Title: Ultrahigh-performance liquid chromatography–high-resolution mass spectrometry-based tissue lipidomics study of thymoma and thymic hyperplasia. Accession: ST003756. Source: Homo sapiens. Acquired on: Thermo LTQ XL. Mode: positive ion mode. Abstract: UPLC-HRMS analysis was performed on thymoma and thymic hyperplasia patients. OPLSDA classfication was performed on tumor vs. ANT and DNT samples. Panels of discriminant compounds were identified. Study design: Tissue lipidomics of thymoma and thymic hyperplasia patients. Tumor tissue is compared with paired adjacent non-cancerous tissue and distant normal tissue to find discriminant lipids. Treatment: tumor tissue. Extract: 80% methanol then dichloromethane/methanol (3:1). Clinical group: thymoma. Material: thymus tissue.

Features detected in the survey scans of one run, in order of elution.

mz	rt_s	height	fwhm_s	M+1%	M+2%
788.562	670	5.8e4	20	-	-
789.681	670	3.5e4	14	-	-
788.726	670	3.2e4	16	48	-
788.758	670	2.6e4	21	60	-
833.648	670	2.6e4	31	-	-
788.486	670	2.3e4	5	49	-
890.661	670	1.4e4	13	-	-
792.644	670	1.1e4	9	-	-
200.151	670	1.1e4	16	-	-
788.548	671	6.1e4	14	-	-
429.350	672	1.3e4	18	-	-
788.763	673	2.1e4	13	57	-
790.595	673	2.1e4	25	-	-
789.467	673	1.1e4	8	-	-
812.636	673	3.5e4	5	-	-
788.439	673	1.8e4	9	60	-
815.673	673	1.6e4	44	-	-
810.619	675	2.2e4	11	-	-
812.715	675	1.3e4	5	-	-
788.661	676	1.1e5	15	-	-
789.551	676	3.5e4	14	-	-
811.728	676	1.9e4	21	-	-
762.641	676	1.5e4	7	-	-
789.507	676	1.2e4	10	-	-
799.609	676	1.1e4	5	-	-
789.648	677	7.7e4	17	-	-
788.696	677	3.8e4	19	-	-
198.277	677	3.0e4	11	-	-
482.520	677	2.1e4	34	-	-
812.599	678	1.6e4	17	-	-
790.543	678	1.4e4	6	-	-
788.484	678	1.1e4	5	-	-
789.732	680	1.3e4	8	-	-
788.529	681	2.3e4	18	-	-
664.588	681	1.1e4	42	-	-
788.776	681	1.1e4	10	-	-
200.147	683	1.8e4	5	-	-
198.280	683	2.3e4	4	-	-
788.547	685	4.1e4	5	-	-
788.572	685	3.3e4	10	-	-
788.480	686	1.1e4	14	-	-
841.650	687	4.4e4	49	-	-
200.143	687	1.7e4	5	-	-
813.694	688	1.6e4	6	-	-
463.448	689	3.1e4	15	28	-
789.669	692	1.9e4	10	-	-
790.660	692	1.1e4	17	-	-
811.719	692	1.1e4	11	-	-
816.658	693	1.4e4	11	-	-
587.548	693	1.1e4	11	-	-
610.624	694	9.5e4	16	30	9
644.597	694	4.6e4	37	49	-
863.852	694	1.9e4	21	59	-
814.601	694	1.6e4	15	63	-
840.647	695	8.5e4	58	-	-
789.592	695	2.8e4	13	-	-
200.146	695	1.5e4	17	-	-
429.319	695	1.1e4	6	-	-
788.699	696	2.3e4	10	-	-
198.280	696	2.2e4	7	-	-
338.329	696	1.1e4	5	-	-
837.683	697	2.6e4	36	62	-
825.654	697	1.7e4	28	-	-
720.554	697	1.2e4	15	-	-
789.540	697	1.1e4	15	-	-
716.559	699	8.4e4	19	37	-
811.639	699	1.8e4	18	69	-
822.599	700	4.0e4	29	51	-
200.142	700	1.1e4	6	-	-
776.617	706	4.2e4	35	42	16
618.545	707	2.4e4	25	45	-
384.332	707	1.1e4	14	-	-
691.527	708	2.5e4	26	45	-
707.501	708	2.0e4	25	30	-
606.517	708	1.2e4	23	-	-
746.547	708	2.2e4	25	45	-
746.615	708	2.2e4	8	-	-
200.147	708	1.4e4	18	-	-
746.527	708	1.1e4	10	-	-
714.604	709	5.9e4	32	44	-
198.280	709	1.8e4	7	-	-
605.528	712	1.6e4	20	-	-
644.561	713	3.1e4	37	39	-
667.527	714	1.2e4	17	-	-
824.652	715	5.9e4	33	-	-
605.515	715	2.1e4	10	-	-
384.337	715	1.7e4	12	-	-
624.555	715	1.2e4	21	-	-
338.329	715	1.1e4	9	-	-
606.527	715	1.1e4	6	-	-
808.665	716	2.5e4	27	50	-
787.669	716	1.9e4	30	-	-
790.643	717	1.3e4	9	-	-
788.594	718	1.8e4	20	-	-
825.655	720	2.6e4	34	36	-
384.337	720	1.6e4	9	37	-
746.621	721	1.1e4	25	65	-
200.143	723	1.1e4	9	-	-
198.273	726	1.4e4	11	-	-
747.607	727	3.3e4	44	-	-
338.333	727	1.2e4	11	-	-
900.682	728	1.4e4	31	-	-
605.512	730	1.7e4	4	-	-
384.339	732	3.1e4	9	-	-
761.653	732	2.1e4	35	-	-
429.395	732	1.6e4	23	-	-
384.336	732	1.6e4	10	-	-
646.577	733	3.3e4	33	-	-
849.654	733	1.5e4	32	-	-
804.589	734	1.5e4	30	44	-
813.685	735	1.1e5	34	39	-
845.609	735	6.4e4	42	-	-
198.275	735	1.4e4	7	-	-
799.603	735	1.1e4	33	-	-
384.356	736	2.6e4	22	16	-
647.580	736	1.2e4	33	-	-
780.567	736	1.2e4	6	-	-
848.651	737	2.6e4	28	-	-
831.694	738	5.0e4	35	-	-
798.600	738	2.3e4	33	-	-
846.611	738	1.4e4	52	-	-
772.622	739	7.8e4	34	37	10
167.013	740	7.6e4	70	-	-
620.561	742	2.0e4	29	-	-
198.276	742	1.4e4	13	-	-
815.689	742	1.2e4	30	-	-
819.594	743	6.8e4	47	-	-
874.667	747	1.5e4	38	54	-
429.419	747	1.1e4	19	-	-
825.682	748	3.6e4	65	-	-
198.273	750	1.3e4	7	-	-
803.635	751	4.4e4	39	-	-
832.697	752	2.3e4	34	-	-
802.632	753	1.1e5	37	-	-
820.596	754	1.5e4	46	-	-
866.662	756	2.9e4	58	60	-
384.360	756	1.9e4	21	22	-
605.515	758	1.2e4	6	30	-
125.986	759	2.8e4	106	-	-
384.338	759	2.6e4	16	-	-
801.674	760	3.1e4	58	-	-
826.686	760	2.0e4	67	-	-
338.329	761	1.1e4	5	-	-
429.397	761	1.1e4	7	-	-
586.540	764	3.1e4	17	31	-
506.528	764	1.2e4	58	-	-
384.356	769	2.9e4	40	-	-
614.562	770	1.7e4	20	-	-
870.620	770	1.1e4	36	-	-
113.107	771	3.8e4	79	-	-
829.678	771	1.5e4	35	53	-
717.621	771	1.2e4	39	-	-
662.599	773	2.6e4	13	42	23
662.547	773	2.5e4	8	41	-
429.392	773	1.2e4	12	-	-
669.533	773	1.1e4	22	-	-
728.580	774	1.2e4	12	-	-
782.606	775	4.3e4	29	45	13
716.618	775	2.3e4	41	-	-
851.670	775	2.3e4	37	-	-
187.126	775	1.4e4	42	-	-
429.419	775	1.3e4	59	-	-
640.588	776	8.2e4	17	32	9
824.652	776	4.3e4	38	51	16
617.511	776	3.5e4	30	-	-
633.485	776	2.4e4	25	34	-
198.277	776	1.5e4	15	-	-
618.514	779	1.2e4	40	-	-
850.668	782	4.5e4	35	-	-
304.300	782	2.5e4	111	-	-
330.337	782	1.8e4	74	-	-
662.603	783	1.4e4	13	-	-
274.275	784	4.7e4	105	-	-
111.091	784	3.2e4	58	-	-
429.393	784	1.3e4	45	-	-
115.123	785	2.4e4	39	-	-
384.337	785	2.1e4	9	36	-
806.605	789	4.0e4	36	-	-
877.686	789	3.1e4	41	31	-
125.107	791	1.6e4	105	-	-
800.653	795	1.9e4	12	70	-
170.066	796	3.7e4	144	-	-
429.395	797	1.3e4	36	28	-
167.013	798	7.8e4	86	-	-
807.608	799	1.6e4	36	-	-
876.684	800	6.1e4	35	-	-
103.123	800	2.4e4	50	-	-
184.073	800	2.3e4	114	-	-
732.581	801	5.8e4	33	-	-
114.066	802	6.1e4	148	-	-
578.587	802	2.6e4	13	38	-
431.411	803	2.9e4	116	-	-
104.107	804	1.8e4	39	-	-
122.096	804	1.7e4	102	-	-
273.254	804	1.2e4	87	-	-
436.342	808	2.0e4	92	-	-
130.159	808	1.8e4	59	-	-
142.026	808	1.3e4	67	-	-
832.620	808	1.3e4	26	-	-
186.044	810	8.8e4	158	-	-
123.055	810	4.9e4	148	-	-
427.389	811	1.5e4	108	-	-
174.160	812	8.0e4	111	-	-
457.436	814	2.4e4	98	-	-
660.504	816	1.3e4	29	-	-
643.527	817	4.3e4	19	35	-
814.646	819	1.5e4	9	-	-
659.501	822	3.5e4	27	-	-
384.358	822	2.3e4	37	-	-
198.268	822	1.4e4	3	-	-
338.332	823	1.1e4	28	-	-
813.636	824	4.4e4	7	-	-
813.604	825	2.4e4	8	-	-
814.622	825	1.4e4	6	-	-
814.583	825	1.4e4	24	-	-
813.652	826	8.1e4	9	-	-
815.654	826	1.4e4	9	-	-
813.726	827	1.1e5	27	30	-
813.557	827	1.9e4	20	-	-
817.710	827	1.1e4	8	-	-
813.480	828	1.4e4	18	129	-
852.643	828	1.4e4	27	-	-
813.505	828	1.3e4	25	106	-
825.661	828	1.5e4	10	102	-
200.144	828	1.4e4	16	-	-
812.629	828	1.2e4	10	-	-
813.614	829	5.4e4	8	46	14
883.646	829	4.1e4	35	-	-
426.319	829	2.4e4	19	15	-
814.773	829	1.8e4	10	33	-
813.499	829	1.3e4	8	113	-
813.716	831	1.1e5	33	57	-
813.651	831	9.9e4	23	66	16
756.591	831	4.3e4	36	-	-
972.733	831	2.1e4	21	54	-
814.601	831	1.3e4	7	-	-
198.269	832	2.1e4	12	-	-
812.687	832	1.7e4	12	-	-
670.577	834	1.9e4	29	-	-
813.879	834	1.3e4	26	55	-
594.582	835	4.7e4	19	-	-
836.668	836	5.6e4	30	-	-
813.621	836	5.4e4	16	53	-
757.594	836	1.9e4	40	21	-
813.756	837	6.1e4	10	52	15
816.711	837	2.9e4	21	-	-
814.569	837	2.2e4	19	-	-
787.739	837	1.5e4	6	50	-
426.821	837	1.5e4	21	-	-
826.679	837	1.4e4	12	-	-
200.139	837	1.4e4	8	-	-
814.646	838	4.8e4	18	-	-
788.644	838	1.4e4	24	-	-
791.682	838	1.1e4	15	-	-
814.727	839	5.8e4	27	25	-
203.424	839	2.7e4	33	-	-
897.635	839	1.4e4	25	-	-
813.890	839	1.3e4	11	70	-
813.441	839	1.3e4	12	98	-
338.335	839	1.1e4	6	-	-
851.639	840	2.6e4	22	-	-
884.650	840	2.5e4	33	27	-
817.669	840	2.2e4	28	44	-
787.624	840	1.8e4	11	-	-
203.675	840	1.3e4	33	-	-
813.940	840	1.2e4	12	58	-
813.658	841	1.0e5	19	-	-
813.770	841	4.7e4	25	48	-
892.678	841	3.3e4	21	56	-
669.598	841	1.6e4	20	-	-
870.621	841	1.2e4	28	74	-
815.620	841	1.2e4	6	-	-
810.654	841	1.1e4	16	-	-
837.671	841	1.8e4	23	-	-
842.663	842	9.1e4	28	50	-
813.801	842	3.3e4	15	29	-
813.569	842	2.7e4	23	-	-
689.591	842	1.9e4	18	-	-
814.801	842	1.9e4	21	-	-
813.544	842	1.7e4	29	49	-
813.845	842	1.5e4	25	79	-
813.557	842	1.5e4	4	-	-
813.834	842	1.5e4	25	73	-
813.518	842	1.4e4	28	91	-
791.637	843	6.4e4	19	19	-
814.658	843	5.2e4	13	24	-
813.747	843	3.3e4	14	-	-
595.585	843	1.7e4	19	-	-
813.603	844	3.2e4	8	-	-
813.782	844	2.6e4	17	55	-
815.719	844	2.1e4	26	-	-
853.686	844	1.3e4	30	25	-
646.596	844	1.1e4	7	-	-
646.585	844	1.1e4	17	-	-
655.570	845	4.5e4	17	-	-
200.140	845	1.7e4	8	-	-
628.602	846	3.7e4	18	43	-
198.271	846	2.3e4	7	-	-
622.604	846	1.5e4	15	-	-
844.668	846	1.4e4	22	-	-
788.544	846	1.3e4	51	52	-
813.629	847	4.7e4	6	82	-
787.615	847	2.0e4	24	-	-
813.559	847	2.0e4	6	-	-
384.334	847	2.0e4	6	-	-
787.721	847	1.9e4	8	58	-
809.652	847	1.9e4	17	-	-
684.569	847	1.4e4	17	-	-
384.364	847	1.3e4	6	-	-
788.601	847	1.1e4	14	-	-
1029.951	848	2.1e4	17	55	-
866.662	848	2.0e4	17	54	-
841.577	848	1.5e4	24	-	-
832.604	848	1.2e4	24	53	-
691.671	849	5.8e4	23	45	-
668.595	849	4.0e4	23	-	-
628.551	849	1.5e4	17	-	-
1051.934	849	1.2e4	17	63	-
665.656	849	1.2e4	19	-	-
621.601	850	7.9e4	17	-	-
338.334	850	1.1e4	9	-	-
198.273	851	2.3e4	17	-	-
682.598	852	2.6e4	15	42	-
200.143	852	1.6e4	9	-	-
669.542	852	3.9e4	18	-	-
813.747	852	2.5e4	8	-	-
826.677	852	1.6e4	4	-	-
912.707	852	1.4e4	14	-	-
338.329	852	1.2e4	11	-	-
1154.151	852	1.1e4	13	90	-
510.552	853	1.1e5	13	10	-
868.678	853	3.8e4	16	56	-
1017.085	853	3.0e4	11	36	-
685.516	853	2.6e4	20	40	-
508.534	853	2.5e4	6	-	-
508.560	853	2.3e4	16	-	-
508.528	853	1.6e4	5	-	-
429.397	853	1.2e4	9	-	-
692.619	854	4.9e4	17	45	-
812.688	855	2.0e4	10	-	-
628.604	855	1.7e4	8	-	-
813.576	855	1.1e4	8	-	-
384.368	855	1.0e4	68	-	-
782.607	856	4.2e4	25	-	-
896.712	856	2.4e4	14	74	-
670.545	856	1.4e4	17	-	-
626.572	856	1.2e4	13	-	-
701.511	856	1.1e4	10	-	-
924.743	856	1.1e4	11	64	-
423.306	858	1.2e4	44	-	-
800.617	859	1.0e5	17	40	10
1016.082	859	4.1e4	12	-	-
808.622	859	4.1e4	15	51	18
824.615	859	3.6e4	13	65	-
819.593	859	3.1e4	49	-	-
903.702	859	2.9e4	14	31	-
832.661	859	1.9e4	13	49	-
783.610	859	1.8e4	28	30	-
638.655	859	1.7e4	12	41	-
648.594	859	1.6e4	7	-	-
838.558	859	1.2e4	44	-	-
811.686	860	1.1e5	12	-	-
593.598	860	7.3e4	11	31	-
784.667	860	7.2e4	10	33	10
891.885	860	6.1e4	16	66	19
706.598	860	5.0e4	17	-	-
792.566	860	4.6e4	63	-	-
814.559	860	3.6e4	44	43	-
814.633	860	2.8e4	13	-	-
816.574	860	2.6e4	44	-	-
845.878	860	2.6e4	11	52	19
675.676	860	1.2e4	14	-	-
708.614	861	8.2e4	12	42	9
734.629	861	1.5e4	21	-	-
553.602	861	1.5e4	13	-	-
429.421	861	1.4e4	5	-	-
850.631	861	1.2e4	17	-	-
744.590	861	1.2e4	19	50	-
356.352	861	1.2e4	51	-	-
646.578	862	8.6e4	12	36	5
902.698	862	5.3e4	14	-	-
840.574	862	2.6e4	57	-	-
818.590	863	6.7e4	55	-	-
718.634	863	5.8e4	11	41	-
384.356	863	3.2e4	39	21	-
384.337	863	3.0e4	23	-	-
813.660	863	2.8e4	6	-	-
672.592	863	2.2e4	17	48	-
858.635	863	1.6e4	12	54	-
429.396	863	1.3e4	11	-	-
815.669	863	1.1e4	13	-	-
844.605	864	5.3e4	67	53	-
768.690	864	1.3e4	92	-	-
793.674	864	1.1e4	29	-	-
695.558	865	3.0e4	12	40	-
384.360	865	2.8e4	43	-	-
711.532	865	1.7e4	15	52	-
800.651	865	1.3e4	16	-	-
826.632	865	1.3e4	13	61	-
767.687	866	3.2e4	100	-	-
